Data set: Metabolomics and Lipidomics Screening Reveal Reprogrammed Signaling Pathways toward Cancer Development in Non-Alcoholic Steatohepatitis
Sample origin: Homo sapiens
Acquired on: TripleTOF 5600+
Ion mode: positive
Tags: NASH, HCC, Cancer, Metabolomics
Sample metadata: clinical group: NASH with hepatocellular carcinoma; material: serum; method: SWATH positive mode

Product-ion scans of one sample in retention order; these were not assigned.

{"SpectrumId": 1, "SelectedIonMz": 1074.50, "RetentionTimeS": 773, "peaks": [[1050.067,1000],[1050.567,910],[1051.216,689],[1051.450,748],[1051.606,928],[1054.316,783],[1055.581,911],[1062.058,806],[1069.202,805]]}

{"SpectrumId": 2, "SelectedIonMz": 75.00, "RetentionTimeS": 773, "peaks": [[53.002,230],[53.041,154],[55.055,36],[56.051,12],[57.036,49],[59.050,1000],[60.049,139],[60.081,107],[61.034,272],[63.997,39],[67.056,13],[69.045,324],[70.051,13],[70.065,41],[71.071,41],[72.082,82],[73.065,137]]}

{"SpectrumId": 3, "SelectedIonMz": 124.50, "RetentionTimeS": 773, "peaks": [[55.053,187],[56.050,80],[58.065,556],[59.049,582],[59.073,313],[65.038,552],[67.054,102],[70.064,97],[72.079,122],[73.065,591],[77.038,316],[79.055,152],[81.070,96],[84.958,99],[91.053,266],[93.058,103],[95.089,104],[100.080,107],[106.064,101],[107.074,176],[108.082,243],[114.092,220],[115.055,211],[118.086,1000],[119.088,98],[120.077,177],[121.030,227],[122.096,218]]}

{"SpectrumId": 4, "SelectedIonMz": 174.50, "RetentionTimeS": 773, "peaks": [[59.048,149],[73.064,288],[77.038,188],[79.053,161],[84.957,233],[89.056,171],[91.054,180],[93.067,288],[105.033,256],[115.051,292],[117.063,210],[120.081,170],[125.057,144],[130.063,1000],[132.079,148],[133.063,165],[135.040,219],[135.098,324],[142.074,156],[149.021,646],[149.124,174],[151.035,191],[158.096,244],[162.113,157],[163.039,332],[163.082,199],[163.122,215],[171.103,168]]}

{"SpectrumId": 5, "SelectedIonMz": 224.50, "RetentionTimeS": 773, "peaks": [[69.069,181],[77.038,170],[91.054,157],[93.069,149],[95.084,147],[105.031,276],[119.084,134],[130.065,195],[131.082,152],[145.098,165],[149.021,1000],[155.068,136],[158.026,138],[159.063,329],[163.074,594],[173.080,157],[175.093,153],[175.147,136],[177.051,187],[181.084,433],[195.130,196],[199.164,192],[205.156,887],[206.162,266],[213.177,199],[215.089,190],[217.105,197],[220.180,315]]}

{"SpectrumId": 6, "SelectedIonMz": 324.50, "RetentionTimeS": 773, "peaks": [[85.029,69],[112.896,60],[115.055,116],[135.118,33],[143.050,148],[159.041,33],[171.046,94],[173.062,67],[177.123,38],[197.931,43],[201.055,1000],[202.058,201],[241.194,31],[269.170,39],[282.219,31],[293.187,51],[296.142,87],[301.201,35],[309.164,32],[314.152,154],[315.141,55],[316.120,101],[316.245,41],[317.127,35],[318.281,54],[320.292,71],[321.305,53],[322.284,33]]}

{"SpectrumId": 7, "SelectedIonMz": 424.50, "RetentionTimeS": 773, "peaks": [[112.895,296],[149.024,241],[185.117,211],[207.033,223],[261.227,206],[295.106,211],[341.017,198],[341.250,1000],[342.251,385],[359.262,892],[360.260,202],[377.262,466],[395.296,211],[401.224,255],[407.176,301],[407.277,259],[409.274,238],[410.227,315],[411.113,292],[411.206,258],[412.299,598],[413.217,238],[414.296,348],[416.293,250],[417.261,295],[418.277,239],[419.330,316],[421.231,253]]}

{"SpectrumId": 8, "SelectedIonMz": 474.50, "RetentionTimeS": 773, "peaks": [[147.067,123],[207.036,87],[217.018,72],[221.085,156],[339.273,79],[341.018,338],[342.020,149],[343.016,100],[369.124,145],[429.092,254],[430.084,128],[431.103,131],[445.121,425],[446.127,185],[447.125,123],[452.249,74],[457.261,147],[459.167,145],[461.244,81],[462.155,130],[463.251,107],[464.151,78],[464.287,1000],[465.287,329],[466.293,125],[467.214,73],[471.291,91],[472.196,79]]}

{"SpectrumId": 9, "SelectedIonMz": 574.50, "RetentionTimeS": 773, "peaks": [[241.134,56],[267.108,74],[282.115,134],[285.124,402],[286.133,137],[287.136,187],[299.140,507],[300.142,138],[301.154,92],[347.231,55],[490.217,52],[508.225,53],[541.257,53],[550.289,110],[551.256,129],[552.295,64],[553.287,125],[554.280,94],[555.289,59],[557.228,54],[559.459,72],[560.239,152],[561.238,72],[567.263,142],[568.244,1000],[569.243,479],[570.261,107],[571.224,88]]}

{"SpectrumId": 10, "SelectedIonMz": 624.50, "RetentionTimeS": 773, "peaks": [[221.082,187],[281.045,160],[299.137,376],[355.070,666],[356.068,230],[357.064,142],[381.316,125],[432.316,145],[593.372,129],[601.200,111],[602.271,129],[606.298,158],[607.240,129],[607.271,116],[608.267,134],[608.399,116],[609.223,135],[609.344,116],[610.183,1000],[611.182,385],[611.319,139],[612.185,568],[613.186,243],[613.326,126],[614.335,126],[617.458,127],[618.376,132],[620.399,374]]}

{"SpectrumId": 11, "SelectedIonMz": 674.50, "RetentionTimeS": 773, "peaks": [[299.139,573],[315.126,253],[341.012,239],[355.068,159],[429.083,220],[429.159,1000],[430.167,176],[511.195,177],[529.205,278],[647.240,221],[649.247,270],[651.355,249],[655.311,228],[657.238,322],[657.371,185],[659.331,195],[660.348,201],[661.195,272],[662.410,158],[663.262,229],[665.249,306],[665.345,202],[666.276,251],[666.396,208],[667.338,252],[668.353,208],[669.203,187],[671.209,467]]}

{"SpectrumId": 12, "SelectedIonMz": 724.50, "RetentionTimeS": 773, "peaks": [[120.079,133],[499.118,179],[500.112,116],[515.107,170],[517.117,114],[695.307,133],[701.210,249],[701.446,104],[702.266,146],[702.412,129],[703.201,756],[703.327,141],[703.421,154],[704.210,333],[704.330,104],[705.216,208],[705.312,179],[707.274,142],[711.425,109],[715.393,101],[716.349,105],[717.364,126],[718.437,109],[719.236,1000],[720.230,562],[721.216,501],[722.222,152],[722.391,160]]}

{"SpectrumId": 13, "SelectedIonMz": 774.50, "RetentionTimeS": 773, "peaks": [[70.066,478],[86.097,668],[120.081,930],[129.103,845],[130.065,455],[159.091,1000],[385.202,397],[512.303,508],[668.366,406],[690.841,575],[753.370,416],[754.410,420],[755.915,449],[757.344,418],[758.236,925],[758.425,616],[759.237,476],[761.224,478],[762.911,492],[763.156,436],[763.399,562],[763.900,423],[764.390,409],[768.404,465],[770.393,592],[771.301,394]]}

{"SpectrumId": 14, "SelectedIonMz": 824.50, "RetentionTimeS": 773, "peaks": [[70.063,390],[86.096,631],[120.079,1000],[129.100,861],[130.061,394],[159.090,884],[217.081,379],[654.345,360],[683.859,422],[762.897,473],[763.395,497],[770.939,446],[797.936,370],[800.433,355],[806.436,349],[806.840,477],[807.939,366],[808.429,538],[808.701,469],[809.405,537],[809.790,392],[817.132,375],[821.445,379]]}

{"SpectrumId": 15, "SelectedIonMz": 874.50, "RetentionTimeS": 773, "peaks": [[86.095,579],[120.080,1000],[129.101,776],[159.090,679],[217.083,492],[762.900,561],[852.959,833],[853.205,546],[853.322,497],[853.499,661],[853.997,498],[854.228,806],[854.331,767],[854.446,517],[854.567,498],[855.170,604],[855.451,959],[855.619,643],[856.259,508],[856.853,498],[857.167,557],[857.466,557],[858.017,585],[859.331,528],[863.729,625],[863.971,490],[867.456,502],[869.469,588]]}

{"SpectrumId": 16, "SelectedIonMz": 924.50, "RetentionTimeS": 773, "peaks": [[120.079,321],[901.273,255],[903.920,270],[906.496,346],[907.562,378],[907.835,360],[907.962,336],[908.032,264],[908.103,775],[908.978,369],[909.209,271],[909.336,641],[909.475,1000],[909.630,274],[910.716,543],[910.816,626],[911.421,267],[911.962,389],[912.106,310],[912.241,431],[913.266,371],[913.391,380],[914.080,314],[914.720,319],[916.496,338],[918.499,263],[921.412,376],[921.991,286]]}

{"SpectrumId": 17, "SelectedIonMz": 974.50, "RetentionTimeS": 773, "peaks": [[907.516,121],[939.185,109],[953.226,115],[955.391,120],[957.065,178],[957.507,120],[965.591,110],[966.187,135],[967.531,128],[967.670,147],[967.989,110],[968.454,153],[969.129,175],[969.245,108],[969.361,211],[969.514,199],[969.938,128],[970.199,143],[970.479,200],[970.602,1000],[970.892,110],[971.392,111],[971.849,175],[972.038,892],[972.275,216],[972.520,128],[972.714,230],[972.822,111]]}

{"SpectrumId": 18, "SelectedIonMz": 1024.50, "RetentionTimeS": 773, "peaks": [[1003.530,261],[1003.687,440],[1003.797,265],[1003.903,302],[1004.874,261],[1005.198,694],[1005.282,257],[1005.355,318],[1005.656,248],[1006.237,323],[1006.624,940],[1006.717,757],[1006.842,323],[1007.046,264],[1007.294,244],[1007.565,419],[1008.032,304],[1008.183,1000],[1008.341,429],[1009.393,286],[1009.499,241],[1009.589,428],[1009.786,360],[1009.919,263],[1011.101,408],[1011.246,241],[1020.554,266],[1022.780,301]]}

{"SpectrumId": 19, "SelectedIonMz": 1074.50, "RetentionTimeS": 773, "peaks": [[1050.597,600],[1051.506,639],[1052.922,654],[1053.720,507],[1054.034,546],[1054.468,506],[1054.556,531],[1056.026,574],[1056.797,1000],[1061.187,643],[1063.808,576],[1065.642,563],[1070.808,686]]}

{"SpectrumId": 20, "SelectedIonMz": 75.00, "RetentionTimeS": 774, "peaks": [[50.017,46],[51.022,42],[53.001,115],[53.039,96],[55.055,15],[56.050,20],[58.870,15],[59.050,1000],[60.053,31],[60.079,102],[61.036,150],[65.037,48],[69.044,148],[70.064,94],[72.047,78],[72.081,44]]}

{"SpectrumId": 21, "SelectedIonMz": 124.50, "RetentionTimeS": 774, "peaks": [[58.064,614],[59.049,360],[59.072,226],[65.038,389],[67.041,79],[69.034,105],[69.072,105],[72.080,411],[73.066,266],[77.038,252],[79.054,141],[81.069,100],[84.962,95],[89.058,113],[91.053,106],[92.052,99],[93.033,122],[100.077,183],[108.083,140],[112.895,118],[114.092,169],[115.053,136],[116.066,119],[118.085,1000],[121.029,376],[121.085,156],[122.062,105],[122.094,272]]}

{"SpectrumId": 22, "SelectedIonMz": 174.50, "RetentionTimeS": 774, "peaks": [[73.064,405],[77.038,259],[79.056,166],[91.054,220],[93.068,159],[103.046,159],[105.032,236],[105.068,214],[107.049,179],[112.895,192],[119.081,165],[129.067,285],[130.063,1000],[131.072,181],[135.041,334],[135.104,367],[143.077,171],[145.065,198],[149.023,798],[156.088,250],[157.103,304],[162.060,182],[162.119,457],[163.035,340],[163.074,212],[165.118,175],[171.144,198],[172.113,405]]}

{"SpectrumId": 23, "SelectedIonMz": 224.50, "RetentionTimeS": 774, "peaks": [[55.054,142],[69.070,146],[73.064,150],[81.069,244],[91.056,135],[95.087,198],[105.033,303],[130.065,391],[131.098,155],[145.099,168],[149.023,1000],[159.063,387],[163.074,697],[177.053,254],[177.130,148],[179.150,158],[181.084,445],[190.050,263],[205.159,852],[207.170,155],[208.173,189],[209.147,150],[210.187,156],[213.149,220],[217.107,293],[217.155,159],[219.172,171],[220.181,532]]}

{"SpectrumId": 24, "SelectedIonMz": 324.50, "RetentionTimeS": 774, "peaks": [[85.028,199],[91.055,74],[98.983,48],[112.895,79],[114.892,65],[115.054,190],[143.049,147],[144.057,40],[159.048,45],[160.121,44],[165.059,53],[171.045,176],[172.048,56],[173.060,71],[201.054,1000],[202.058,132],[253.127,59],[268.146,59],[269.173,63],[291.200,48],[296.135,79],[314.148,118],[315.205,41],[316.119,73],[316.247,52],[317.125,59],[318.266,75],[320.296,103]]}

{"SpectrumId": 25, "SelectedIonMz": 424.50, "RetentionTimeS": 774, "peaks": [[149.026,247],[177.120,175],[185.115,224],[249.187,178],[341.247,1000],[342.257,227],[359.260,437],[378.277,182],[397.278,186],[401.225,187],[402.227,225],[407.186,302],[409.188,257],[410.266,170],[411.111,180],[411.224,181],[412.117,172],[412.299,438],[413.137,286],[414.177,189],[414.303,334],[415.214,220],[415.295,257],[416.300,171],[417.262,603],[418.268,172],[419.228,172],[421.238,172]]}

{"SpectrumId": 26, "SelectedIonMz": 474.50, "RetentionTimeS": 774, "peaks": [[147.066,107],[207.033,141],[221.084,210],[281.056,98],[295.102,95],[341.020,468],[342.023,206],[343.015,145],[369.125,163],[429.089,400],[430.099,140],[431.086,156],[445.119,677],[446.125,176],[447.129,93],[455.203,118],[458.203,94],[459.160,108],[460.276,112],[461.231,95],[462.155,102],[463.264,102],[463.436,107],[464.285,1000],[465.288,246],[466.287,215],[467.170,109],[471.206,145]]}

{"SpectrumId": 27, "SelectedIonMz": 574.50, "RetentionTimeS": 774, "peaks": [[282.113,109],[285.043,82],[285.122,442],[286.129,106],[287.139,256],[299.137,563],[300.144,103],[301.039,73],[301.156,79],[315.052,81],[441.085,83],[490.210,90],[491.206,63],[550.228,163],[551.244,169],[551.293,96],[552.283,82],[553.209,65],[559.467,62],[560.241,176],[561.242,88],[563.305,77],[566.352,74],[567.245,89],[567.287,63],[568.242,1000],[569.243,575],[570.248,135]]}

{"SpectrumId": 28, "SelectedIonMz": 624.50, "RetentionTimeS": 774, "peaks": [[266.998,154],[299.139,539],[300.145,146],[355.070,646],[356.067,260],[357.069,222],[429.163,166],[470.372,156],[601.215,176],[602.210,211],[605.288,212],[607.263,340],[609.278,228],[610.180,1000],[611.181,740],[612.173,549],[612.352,192],[613.190,305],[613.321,188],[613.428,157],[615.185,152],[615.327,148],[615.425,250],[617.291,153],[617.467,153],[620.397,364],[621.348,190],[621.414,158]]}

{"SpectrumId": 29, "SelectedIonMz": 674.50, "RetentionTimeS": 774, "peaks": [[299.140,675],[315.099,228],[333.111,204],[429.096,215],[429.167,1000],[430.168,250],[488.261,196],[511.199,234],[529.200,321],[547.221,222],[629.233,273],[649.249,342],[651.373,221],[652.370,242],[653.315,221],[656.345,221],[657.244,473],[658.231,221],[663.337,208],[664.297,331],[665.258,432],[665.346,230],[666.381,289],[667.341,549],[668.368,505],[669.325,223],[670.355,238],[671.201,333]]}

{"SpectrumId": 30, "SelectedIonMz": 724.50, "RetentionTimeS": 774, "peaks": [[86.096,153],[120.080,211],[159.090,234],[456.228,115],[499.111,498],[515.109,169],[563.299,152],[662.393,123],[701.228,186],[703.205,614],[703.272,118],[703.437,155],[704.223,282],[705.240,171],[705.369,250],[706.406,219],[707.381,203],[710.383,161],[711.394,134],[712.384,150],[716.400,140],[719.231,1000],[719.438,129],[720.244,458],[720.402,205],[721.224,428],[721.337,129],[722.234,243]]}

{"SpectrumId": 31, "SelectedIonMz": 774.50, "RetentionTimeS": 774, "peaks": [[86.097,627],[120.081,934],[129.104,606],[159.093,1000],[576.316,395],[603.319,417],[644.280,429],[690.356,407],[693.360,420],[719.377,404],[740.397,528],[742.111,397],[749.433,397],[755.391,560],[756.403,494],[757.338,439],[758.223,829],[759.242,563],[759.346,413],[759.420,482],[762.909,456],[763.199,494],[763.359,402],[763.419,497],[763.920,604],[765.360,415],[766.443,469],[769.430,592]]}

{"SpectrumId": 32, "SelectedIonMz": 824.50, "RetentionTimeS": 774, "peaks": [[70.066,438],[86.098,632],[120.081,1000],[129.104,849],[130.063,402],[159.092,939],[217.085,491],[375.196,403],[674.871,370],[724.890,428],[762.907,575],[763.403,459],[803.273,441],[804.448,561],[805.402,443],[805.497,630],[805.667,817],[807.502,423],[807.919,493],[813.419,383],[814.446,385],[816.275,534],[818.461,386],[818.772,386],[821.776,437]]}

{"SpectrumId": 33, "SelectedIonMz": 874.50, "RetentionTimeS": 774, "peaks": [[86.097,639],[120.082,938],[129.102,1000],[159.092,934],[217.081,568],[852.925,806],[853.154,647],[853.239,590],[853.490,683],[854.113,842],[854.353,774],[854.440,888],[855.068,934],[855.407,604],[855.542,911],[855.632,764],[855.837,638],[858.083,558],[859.400,570],[859.669,593],[860.466,583],[863.708,641],[863.997,995],[864.247,812],[872.449,667]]}

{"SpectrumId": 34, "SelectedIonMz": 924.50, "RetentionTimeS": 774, "peaks": [[120.082,583],[129.103,540],[159.093,580],[762.901,554],[863.989,432],[905.891,442],[907.864,444],[907.974,832],[908.202,1000],[909.255,566],[909.372,709],[909.479,974],[909.975,493],[910.548,767],[910.721,965],[910.811,587],[911.587,605],[911.941,492],[912.096,436],[912.202,501],[913.346,512],[913.477,881],[914.511,569],[914.724,456]]}

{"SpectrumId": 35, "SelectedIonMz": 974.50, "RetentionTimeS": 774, "peaks": [[916.170,279],[952.084,225],[953.347,363],[953.940,324],[956.501,250],[957.565,354],[963.535,315],[967.670,311],[967.839,247],[968.502,287],[969.088,257],[969.273,455],[970.025,331],[970.283,223],[970.409,317],[970.615,1000],[970.726,713],[970.909,355],[971.114,255],[971.260,233],[971.441,272],[971.538,292],[971.837,342],[971.951,366],[972.022,620],[972.181,533],[972.646,248],[972.833,277]]}

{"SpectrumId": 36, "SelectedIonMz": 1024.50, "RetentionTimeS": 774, "peaks": [[1003.714,281],[1004.965,220],[1005.098,178],[1005.254,1000],[1005.407,221],[1006.197,162],[1006.611,470],[1006.696,266],[1006.793,294],[1006.901,199],[1007.392,300],[1007.625,190],[1007.999,345],[1008.144,367],[1008.294,394],[1008.404,191],[1008.521,162],[1008.986,218],[1009.392,154],[1009.527,212],[1009.653,215],[1009.772,194],[1010.951,236],[1011.182,184],[1012.544,170],[1012.780,155],[1013.480,205],[1014.210,176]]}

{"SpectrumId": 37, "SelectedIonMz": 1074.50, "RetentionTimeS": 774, "peaks": [[1051.542,897],[1052.012,924],[1053.855,677],[1055.953,1000],[1061.591,795],[1065.284,735],[1065.572,843],[1068.320,666]]}

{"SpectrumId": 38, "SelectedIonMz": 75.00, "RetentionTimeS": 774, "peaks": [[50.016,46],[51.022,153],[53.002,170],[53.036,47],[53.991,19],[55.055,38],[56.052,48],[58.028,20],[59.049,1000],[60.046,60],[60.056,30],[60.080,40],[61.027,66],[61.041,25],[65.036,16],[67.986,32],[69.042,97],[70.062,108],[72.045,116],[72.081,55],[73.065,22]]}

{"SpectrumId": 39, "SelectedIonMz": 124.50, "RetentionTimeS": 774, "peaks": [[53.037,84],[55.054,126],[57.063,129],[58.064,567],[59.049,295],[59.072,188],[61.041,95],[65.038,261],[67.052,89],[70.064,102],[72.079,115],[73.064,273],[77.038,202],[79.054,205],[84.958,119],[91.053,214],[93.061,85],[106.066,105],[107.068,153],[109.008,99],[114.092,102],[114.889,72],[117.059,177],[118.086,1000],[119.088,111],[121.029,209],[121.090,112],[122.093,98]]}

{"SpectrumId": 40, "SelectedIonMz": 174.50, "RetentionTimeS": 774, "peaks": [[73.064,258],[77.037,225],[81.069,241],[84.958,152],[91.053,261],[93.067,223],[105.033,187],[107.080,157],[111.112,154],[115.052,229],[130.064,1000],[131.068,189],[133.061,218],[135.046,220],[135.092,198],[144.079,175],[149.022,639],[150.025,163],[157.086,167],[158.156,184],[161.094,323],[162.110,209],[163.041,357],[164.144,188],[167.079,165],[170.097,167],[171.036,158],[171.107,167]]}

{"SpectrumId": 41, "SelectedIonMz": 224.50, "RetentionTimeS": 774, "peaks": [[55.056,140],[59.050,142],[67.055,148],[77.041,178],[93.069,276],[95.086,214],[105.034,369],[117.072,162],[130.067,223],[133.103,186],[145.104,177],[149.024,1000],[149.135,157],[159.066,285],[163.077,478],[173.080,168],[175.148,159],[177.054,256],[177.129,159],[181.087,208],[190.047,161],[205.161,603],[207.169,200],[209.160,140],[217.105,260],[219.141,139],[219.175,145],[220.187,229]]}

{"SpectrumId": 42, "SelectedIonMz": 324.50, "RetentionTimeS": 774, "peaks": [[85.029,244],[115.056,167],[143.049,145],[159.045,61],[169.100,56],[171.044,93],[173.060,52],[185.134,54],[201.056,1000],[202.058,131],[219.066,55],[227.126,45],[228.237,51],[233.162,47],[245.217,52],[269.176,154],[280.107,54],[285.126,79],[291.181,53],[296.144,109],[297.144,43],[314.149,136],[315.087,60],[316.122,109],[316.250,64],[318.280,64],[319.285,62],[320.292,144]]}

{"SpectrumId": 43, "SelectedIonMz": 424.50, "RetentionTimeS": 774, "peaks": [[112.892,398],[149.022,279],[185.117,462],[221.082,268],[222.090,258],[223.070,320],[231.138,252],[263.169,245],[277.219,345],[281.056,324],[295.099,297],[341.020,435],[341.249,1000],[359.251,393],[360.259,342],[363.256,236],[405.178,332],[407.187,406],[408.247,251],[409.193,445],[411.234,336],[412.302,605],[413.243,225],[414.307,351],[415.244,453],[416.332,224],[417.257,579],[420.187,225]]}

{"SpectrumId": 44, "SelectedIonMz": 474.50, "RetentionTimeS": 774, "peaks": [[147.067,308],[217.018,207],[221.086,291],[235.098,183],[281.051,205],[285.043,165],[295.102,168],[301.042,180],[341.021,1000],[342.021,342],[369.121,487],[412.279,161],[429.087,519],[430.088,342],[431.086,356],[445.124,806],[446.121,368],[447.121,258],[454.236,195],[457.276,274],[458.256,268],[459.171,255],[459.278,268],[463.247,284],[464.163,264],[464.283,839],[465.290,350],[471.244,186]]}

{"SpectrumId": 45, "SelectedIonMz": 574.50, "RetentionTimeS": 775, "peaks": [[269.130,65],[282.110,78],[285.125,438],[286.131,99],[287.140,139],[299.142,498],[300.142,157],[301.156,87],[412.191,66],[447.099,54],[490.218,83],[495.223,68],[496.226,57],[524.241,54],[550.241,92],[550.304,76],[551.287,166],[552.264,53],[552.310,58],[558.269,55],[559.253,63],[560.243,112],[564.348,61],[567.336,73],[568.247,1000],[569.242,426],[570.256,146],[571.266,184]]}

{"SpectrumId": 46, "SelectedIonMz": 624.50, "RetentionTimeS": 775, "peaks": [[221.083,179],[266.999,131],[281.049,134],[299.141,285],[300.141,109],[355.066,566],[356.068,270],[357.069,211],[381.313,102],[399.332,97],[414.298,131],[415.310,135],[429.165,112],[444.372,96],[605.297,107],[607.242,163],[609.295,129],[610.183,1000],[611.177,670],[611.399,95],[612.179,468],[613.181,186],[613.318,138],[614.202,173],[614.434,125],[620.394,257],[621.294,139],[621.391,169]]}

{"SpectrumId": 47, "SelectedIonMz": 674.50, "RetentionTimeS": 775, "peaks": [[299.142,968],[300.145,255],[341.025,332],[412.152,244],[429.094,366],[429.168,1000],[430.177,230],[491.320,266],[529.210,391],[647.233,365],[649.256,291],[651.372,258],[652.359,406],[655.255,242],[657.239,410],[658.249,275],[659.315,242],[661.425,259],[663.286,293],[664.330,293],[665.253,749],[666.261,293],[666.385,387],[667.243,278],[667.357,783],[669.197,344],[671.203,624],[672.219,270]]}

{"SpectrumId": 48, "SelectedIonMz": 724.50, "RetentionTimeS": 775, "peaks": [[86.097,110],[120.082,161],[129.104,111],[159.091,118],[311.018,104],[499.116,219],[667.914,105],[678.406,117],[701.235,114],[701.374,130],[702.240,151],[703.209,610],[704.213,222],[705.218,260],[705.334,244],[706.476,179],[707.349,173],[710.290,183],[712.406,158],[713.352,114],[719.244,1000],[720.240,411],[720.392,148],[721.224,489],[721.335,154],[722.221,356]]}

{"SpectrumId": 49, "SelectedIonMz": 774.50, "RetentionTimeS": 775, "peaks": [[70.065,527],[86.096,951],[120.081,1000],[129.102,761],[159.092,985],[543.269,462],[584.331,481],[684.361,536],[719.892,551],[752.420,545],[758.217,435],[758.419,492],[759.220,841],[759.887,578],[761.917,665],[762.904,741],[763.397,901],[764.423,509],[765.409,654],[766.417,465],[767.889,508],[768.424,451]]}

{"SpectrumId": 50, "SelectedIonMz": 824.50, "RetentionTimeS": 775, "peaks": [[70.065,453],[86.095,675],[120.079,936],[129.102,993],[159.092,1000],[563.294,445],[719.391,418],[762.901,573],[763.396,511],[781.367,408],[783.425,600],[783.908,445],[792.424,409],[804.450,948],[805.520,516],[806.603,470],[806.828,617],[807.446,434],[808.366,414],[809.382,562],[811.465,443],[813.418,444],[814.445,499],[821.431,558]]}

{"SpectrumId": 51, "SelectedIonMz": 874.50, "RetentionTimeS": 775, "peaks": [[86.098,461],[120.083,450],[129.104,469],[159.092,559],[851.923,346],[853.011,403],[853.150,1000],[853.930,309],[854.296,876],[854.437,322],[854.519,498],[855.476,682],[855.567,511],[856.482,310],[857.532,366],[858.727,309],[859.233,316],[859.473,366],[860.702,309],[862.502,341],[864.470,583],[865.501,323],[868.467,361],[874.505,306]]}
